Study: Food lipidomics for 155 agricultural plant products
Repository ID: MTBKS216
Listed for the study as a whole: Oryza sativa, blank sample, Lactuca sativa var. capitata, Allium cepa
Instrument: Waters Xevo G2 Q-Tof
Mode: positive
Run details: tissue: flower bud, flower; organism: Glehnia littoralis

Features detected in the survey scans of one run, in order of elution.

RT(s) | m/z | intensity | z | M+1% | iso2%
86 | 197.003 | 3.2e2 | - | - | -
86 | 826.502 | 2.7e2 | - | - | -
86 | 617.393 | 6.1e2 | - | - | -
86 | 169.135 | 3.1e2 | - | - | -
86 | 207.162 | 3.1e2 | - | - | -
86 | 301.110 | 1.1e3 | - | - | -
86 | 518.323 | 4.1e2 | - | - | -
86 | 436.219 | 3.4e2 | - | - | -
87 | 235.173 | 6.1e2 | - | - | -
87 | 279.230 | 7.5e2 | - | - | -
87 | 355.153 | 3.6e2 | - | - | -
87 | 299.168 | 5.4e2 | - | - | -
87 | 325.214 | 2.5e2 | - | - | -
87 | 259.169 | 7.3e2 | - | - | -
87 | 247.063 | 3.6e2 | - | - | -
87 | 325.189 | 3.4e2 | - | - | -
87 | 163.075 | 2.9e2 | - | - | -
88 | 251.186 | 4.5e2 | - | - | -
88 | 405.205 | 6.2e2 | - | - | -
88 | 279.235 | 5.8e2 | - | - | -
88 | 301.106 | 1.4e3 | - | - | -
88 | 188.961 | 5.7e2 | - | - | -
88 | 369.170 | 4.3e2 | - | - | -
88 | 295.229 | 4.7e2 | - | - | -
88 | 131.050 | 4.1e2 | - | - | -
88 | 111.094 | 4.0e2 | - | - | -
88 | 163.079 | 3.8e2 | - | - | -
88 | 280.227 | 3.5e2 | - | - | -
89 | 277.218 | 6.4e2 | - | - | -
89 | 217.049 | 7.8e2 | - | - | -
89 | 302.115 | 4.8e2 | - | - | -
89 | 261.186 | 4.3e2 | - | - | -
89 | 619.344 | 1.2e3 | - | - | -
89 | 237.188 | 6.5e2 | - | - | -
89 | 247.066 | 5.0e2 | - | - | -
89 | 144.983 | 3.3e2 | - | - | -
89 | 170.130 | 6.8e2 | - | - | -
89 | 319.303 | 6.1e2 | - | - | -
89 | 220.178 | 4.9e2 | - | - | -
89 | 423.217 | 3.1e2 | - | - | -
